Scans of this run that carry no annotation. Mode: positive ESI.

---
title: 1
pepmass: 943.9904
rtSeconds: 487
productMz: [147.1175,249.1024,295.2234,327.2208,348.2873,382.8268,411.1863,498.2446,563.4914,567.3202,587.5737,814.5973,892.2803,943.9988]
h: [38,25,24,23,26,27,32,24,28,27,25,31,24,100]

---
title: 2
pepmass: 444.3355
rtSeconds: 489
productMz: [82.9912,90.9744,115.0733,115.1245,117.0917,175.1362,215.1607,233.1789,292.2286,295.1038,295.7735,387.1133,442.3174,442.3575]
h: [64,36,39,26,69,31,35,100,43,27,30,27,35,66]

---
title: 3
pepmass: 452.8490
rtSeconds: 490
productMz: [101.0952,109.1050,115.0733,115.1119,116.1163,117.0924,118.8766,145.1230,175.1318,203.1655,224.1670,233.1742,251.2025,319.2401]
h: [28,41,42,100,29,62,29,28,72,53,28,37,36,35]

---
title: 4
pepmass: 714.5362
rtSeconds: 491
productMz: [133.0863,233.1849,242.8544,342.1964,353.2837,445.1773,456.8757,580.1283,624.0308,651.9974,677.4482,680.4940,710.9830,714.5361]
h: [29,32,32,32,26,27,30,27,30,41,31,27,42,100]

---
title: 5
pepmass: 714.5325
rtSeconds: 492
productMz: [89.0581,97.1038,133.0863,161.0837,175.1329,177.1063,189.0636,200.9547,283.1854,397.2342,430.8657,458.7913,477.7942,714.5317]
h: [74,51,100,41,51,43,57,45,41,51,49,42,49,95]

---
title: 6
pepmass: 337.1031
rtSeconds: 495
productMz: [128.9115,135.0014,135.9872,190.9245,196.8116,225.9776,280.0934,310.0586,319.2975,320.3071,337.1020]
h: [5,51,5,44,5,43,30,28,11,35,100]

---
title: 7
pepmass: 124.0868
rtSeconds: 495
productMz: [118.0092,124.0858]
h: [3,100]

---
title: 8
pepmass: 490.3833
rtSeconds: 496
productMz: [101.0962,115.1120,117.0883,173.1526,214.1532,224.1196,231.1991,233.1740,241.1970,241.7963,290.7287,371.2397,406.7885,484.3480]
h: [72,75,44,100,49,38,90,45,77,41,39,35,40,36]

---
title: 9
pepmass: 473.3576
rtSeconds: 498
productMz: [115.1139,117.0974,135.1025,173.1525,184.8859,220.0049,233.1717,252.8912,258.8981,309.2118,325.2102,340.7786,406.9647,471.3532]
h: [100,47,47,41,49,41,44,47,48,52,47,41,43,45]

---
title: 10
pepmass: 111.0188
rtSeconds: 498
productMz: [101.0133,106.0127,109.0138]
h: [62,100,88]

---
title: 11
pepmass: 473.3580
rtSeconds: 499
productMz: [108.0838,115.1123,117.0916,123.1164,173.1531,175.1273,175.1619,291.2235,313.2693,320.0221,425.3255,439.3289,453.3770,471.3806]
h: [18,39,100,14,29,28,21,31,15,16,18,17,14,17]

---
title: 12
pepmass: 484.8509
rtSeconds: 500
productMz: [81.0289,115.1113,116.1161,117.0907,173.1537,174.1587,175.1319,191.1660,214.1548,231.1974,233.1783,289.2382,369.2601,427.3054]
h: [24,95,29,68,100,22,37,14,19,14,17,19,15,19]

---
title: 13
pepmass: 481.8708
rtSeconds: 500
productMz: [81.0299,115.0722,115.1113,117.0902,173.1533,174.1611,175.1319,177.1077,231.1954,233.1725,269.7142,289.2375,349.2592,405.3206]
h: [12,14,75,49,100,17,35,10,41,20,11,16,11,11]

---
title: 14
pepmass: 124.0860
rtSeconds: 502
productMz: [88.2402,124.0867]
h: [13,100]

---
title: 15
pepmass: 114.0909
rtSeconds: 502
productMz: [113.0585,114.0922]
h: [33,100]

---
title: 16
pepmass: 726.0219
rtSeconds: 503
productMz: [102.0649,111.0761,124.0667,133.0842,155.1003,331.8796,334.1977,377.8063,514.8066,525.2784,717.0027,717.5037,719.4946,726.0302]
h: [30,41,36,30,54,31,36,33,30,32,43,57,30,100]

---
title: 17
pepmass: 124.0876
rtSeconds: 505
productMz: [107.9474,124.0895]
h: [15,100]

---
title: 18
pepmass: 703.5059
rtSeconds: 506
productMz: [99.1123,111.0762,124.0757,133.0857,146.0924,178.1212,184.8860,221.1397,252.1584,353.2206,443.8366,695.4949,696.0030,703.5078]
h: [24,34,21,74,19,20,30,20,20,20,21,28,23,100]

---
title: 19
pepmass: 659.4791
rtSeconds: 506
productMz: [89.0639,102.0660,124.0779,133.0872,177.1128,184.8833,199.1250,377.8059,386.2184,483.3729,527.3038,650.9577,651.4639,659.4817]
h: [29,29,28,47,49,29,31,29,32,27,47,37,36,100]

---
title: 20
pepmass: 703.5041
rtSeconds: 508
productMz: [151.1449,166.0875,198.8666,284.1600,314.1744,329.2387,332.0536,479.3515,555.4044,628.9473,667.2120,694.9944,696.0162,703.5056]
h: [55,55,58,56,49,75,60,50,48,52,53,64,57,100]

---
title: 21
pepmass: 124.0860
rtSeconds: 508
productMz: [123.1209,124.0358,124.0881]
h: [20,25,100]

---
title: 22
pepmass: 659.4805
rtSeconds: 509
productMz: [89.0575,90.0622,111.1139,113.1326,131.0874,133.0867,144.0690,177.1105,225.1266,232.1360,252.1710,286.2819,651.4694,659.4788]
h: [24,16,15,14,16,100,16,23,17,16,16,15,22,51]

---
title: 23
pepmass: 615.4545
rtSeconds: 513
productMz: [113.1369,124.0779,134.0914,216.9258,257.8087,289.1616,295.6850,321.2363,331.1706,340.2213,356.2872,377.8107,607.4453,615.4524]
h: [64,61,63,50,71,53,60,48,50,62,50,68,50,100]

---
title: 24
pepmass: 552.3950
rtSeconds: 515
productMz: [89.0601,102.0670,133.0847,155.1003,177.1115,254.1383,406.2459,406.7553,540.9080,541.4048,542.3909,543.3785,543.8775,552.3956]
h: [81,41,72,40,82,39,35,44,78,78,38,75,71,100]

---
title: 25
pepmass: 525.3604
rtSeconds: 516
productMz: [89.0584,97.1000,115.1126,133.0847,173.1557,177.1130,214.1600,221.1416,235.1594,384.2333,384.7362,518.8931,519.3872,525.3632]
h: [58,42,85,72,100,44,52,83,50,80,39,95,80,100]

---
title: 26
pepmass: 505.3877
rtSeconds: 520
productMz: [121.0979,133.0855,146.0924,177.1093,208.9144,215.9169,221.1359,243.1492,362.2191,362.7137,489.8237,496.8758,497.8815,497.9569]
h: [44,95,51,40,47,40,84,100,69,41,50,42,46,50]

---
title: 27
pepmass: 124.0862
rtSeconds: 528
productMz: [95.0619,124.0865]
h: [25,100]

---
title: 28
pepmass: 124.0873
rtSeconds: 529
productMz: [115.0351,124.0863]
h: [13,100]

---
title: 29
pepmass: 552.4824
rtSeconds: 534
productMz: [115.1097,133.0842,162.9107,173.1544,185.1333,214.1542,232.9211,243.1769,270.7079,272.1949,535.4506,536.4629,550.6260,552.4754]
h: [29,69,29,30,57,40,25,47,33,41,76,61,32,100]

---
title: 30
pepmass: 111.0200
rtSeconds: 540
productMz: [99.5105,100.0138,100.5091,108.5182,109.3191]
h: [37,48,84,100,9]

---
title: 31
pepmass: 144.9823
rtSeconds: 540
productMz: [86.0579,103.0534,103.9554,121.9645,133.9570,144.9803]
h: [43,32,29,60,40,100]

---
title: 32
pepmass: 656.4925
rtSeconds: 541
productMz: [81.0324,99.0793,115.0775,157.1200,215.1763,264.1926,273.1957,274.2119,284.8168,357.7701,461.7449,465.3401,489.8841,582.4044]
h: [25,39,29,100,24,28,26,26,31,26,27,26,26,26]

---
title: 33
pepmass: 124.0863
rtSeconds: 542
productMz: [123.8874,124.0378,124.0851]
h: [28,34,100]

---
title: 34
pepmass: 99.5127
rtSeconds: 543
productMz: [97.0118]
h: [100]

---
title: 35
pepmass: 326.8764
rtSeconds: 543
productMz: [80.9448,90.9744,132.9900,158.9626,163.1491,176.9873,216.9430,227.1712,232.9330,261.8908,270.8777,295.6777,312.3094,325.2602]
h: [29,68,38,100,34,33,34,28,51,29,38,37,40,30]

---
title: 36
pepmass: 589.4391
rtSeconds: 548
productMz: [115.0733,115.1110,117.0915,117.1167,175.1334,198.0991,233.1485,233.1729,291.2292,320.2461,408.3091,459.3213,587.4062,587.4361]
h: [26,25,100,23,48,23,21,29,26,27,23,31,25,37]

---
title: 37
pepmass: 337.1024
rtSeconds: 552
productMz: [152.0971,153.0916,190.8940,200.9774,208.9142,214.1065,236.1327,275.7682,296.8652,309.1313,318.2678,335.1870,335.3363,337.1037]
h: [20,19,24,19,29,32,22,3,26,21,28,23,26,100]

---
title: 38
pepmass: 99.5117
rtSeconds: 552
productMz: [84.5413,88.0144,99.5124]
h: [8,96,100]

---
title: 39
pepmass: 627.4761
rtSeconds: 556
productMz: [102.1012,115.1149,117.0909,119.1023,133.0911,173.1526,174.1449,185.1321,214.1545,231.1977,243.1740,269.7145,290.2376,405.3626]
h: [30,48,29,31,31,100,28,56,57,43,56,29,29,29]

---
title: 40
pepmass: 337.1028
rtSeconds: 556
productMz: [133.0842,184.8942,187.0059,200.9636,274.1171,337.1042]
h: [31,27,34,58,34,100]

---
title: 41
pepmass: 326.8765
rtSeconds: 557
productMz: [90.9758,91.9289,121.0322,158.9626,184.8969,185.8876,258.8760,261.8924,268.1728,281.9196,291.8316,300.8279,309.2327,325.2680]
h: [62,15,25,100,27,21,20,38,27,27,14,21,28,52]

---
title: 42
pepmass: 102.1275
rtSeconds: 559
productMz: [101.0693,102.0751,102.1278,102.3484,102.3705,102.4208]
h: [6,14,100,7,9,3]

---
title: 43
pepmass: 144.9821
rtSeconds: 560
productMz: [103.9561,121.9656,121.9854,144.9814]
h: [40,100,19,55]

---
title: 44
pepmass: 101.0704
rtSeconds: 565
productMz: [76.5198,101.0715]
h: [4,100]

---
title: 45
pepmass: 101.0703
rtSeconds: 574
productMz: [101.0691]
h: [100]

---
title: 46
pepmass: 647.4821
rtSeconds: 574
productMz: [115.0734,115.1165,117.0922,118.9764,173.1554,175.1312,176.1411,269.7146,286.8271,299.1853,343.8684,347.2422,393.2077,639.4857]
h: [62,55,100,58,80,88,70,62,53,54,59,57,54,55]

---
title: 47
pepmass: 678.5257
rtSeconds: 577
productMz: [99.0806,115.1118,117.0888,173.1516,231.1918,283.2653,284.8171,360.7396,564.3694,670.0492,674.9763,675.4993,675.9695,678.5292]
h: [51,79,46,68,77,100,49,51,49,67,69,51,70,80]

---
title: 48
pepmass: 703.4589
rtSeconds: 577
productMz: [95.0870,243.1706,307.2605,308.2657,350.8058,362.9328,464.3163,541.5355,567.9643,669.4628,669.9724,670.4692,683.9449,701.5350]
h: [16,16,41,24,16,15,16,16,16,100,57,49,17,18]

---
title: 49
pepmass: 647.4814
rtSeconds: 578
productMz: [115.1115,117.0910,165.1331,173.1505,174.1560,232.1872,233.1740,289.2321,290.2201,374.8098,410.8555,542.3867,582.7933,638.4595]
h: [100,63,27,92,53,28,31,33,32,27,27,28,28,28]

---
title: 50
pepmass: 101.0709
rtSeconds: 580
productMz: [93.3925,101.0697]
h: [59,100]

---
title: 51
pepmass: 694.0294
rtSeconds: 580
productMz: [115.1116,117.0930,173.1516,174.1635,175.1331,185.1334,190.8975,211.9158,226.9554,241.1997,327.7278,447.8235,686.0433,694.0256]
h: [100,78,55,64,57,62,72,65,79,62,62,54,54,60]

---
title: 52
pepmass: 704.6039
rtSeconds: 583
productMz: [101.0752,133.0843,183.2110,200.9516,222.8741,245.1491,269.2248,295.0946,307.2625,352.8092,504.3554,669.4716,669.9628,704.5979]
h: [41,32,40,33,31,37,37,32,100,35,40,32,70,70]

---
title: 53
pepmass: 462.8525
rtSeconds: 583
productMz: [91.1052,107.9639,120.9861,146.9078,158.9689,174.1006,175.0146,180.8909,190.9241,226.9520,241.0270,298.8583,326.8834,350.8123]
h: [47,48,37,36,40,43,40,34,36,100,34,41,35,43]

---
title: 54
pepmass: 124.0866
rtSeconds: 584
productMz: [97.0744,124.0867]
h: [8,100]

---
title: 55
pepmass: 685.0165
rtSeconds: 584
productMz: [117.0903,136.1330,173.1554,174.1452,199.1805,215.1635,216.9214,231.1898,232.1986,289.2414,299.2330,319.2578,347.2862,682.5883]
h: [100,35,67,34,42,37,47,37,33,56,35,31,41,79]

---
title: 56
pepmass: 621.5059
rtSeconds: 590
productMz: [187.0982,196.8701,199.1302,234.9765,273.0647,282.8914,301.2139,309.2364,309.2666,352.8507,437.2691,507.4142,619.4414,621.5052]
h: [5,6,5,5,5,6,6,5,6,4,5,7,5,100]

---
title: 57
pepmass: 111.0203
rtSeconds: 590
productMz: [92.9494]
h: [100]

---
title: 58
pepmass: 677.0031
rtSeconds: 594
productMz: [115.0734,115.1146,117.0900,153.9094,173.1554,174.1402,175.1351,200.9550,226.9478,233.1738,267.0896,270.2176,407.2978,569.8755]
h: [53,35,100,29,54,26,37,35,40,40,26,28,26,29]

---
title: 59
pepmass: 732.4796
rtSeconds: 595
productMz: [184.8859,223.1653,226.9508,380.2293,430.9131,456.8420,640.4459,679.1781,698.4810,698.9890,699.4907,699.9906,721.6564,730.5344]
h: [10,11,18,10,16,11,12,14,100,67,43,31,11,16]

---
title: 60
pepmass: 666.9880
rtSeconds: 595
productMz: [89.0601,117.0888,128.9611,173.1535,226.9550,231.1958,295.1006,346.7878,364.9201,425.8098,430.9056,515.8540,610.3564,666.9838]
h: [56,55,71,78,86,73,54,58,57,57,100,56,54,89]

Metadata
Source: Homo sapiens
Acquired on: maXis
Clinical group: healthy
Treatment: personal products resumed
Material: skin swab, Armpit
Time: week 9
Method: C18 positive ESI, maXis Q-TOF
Data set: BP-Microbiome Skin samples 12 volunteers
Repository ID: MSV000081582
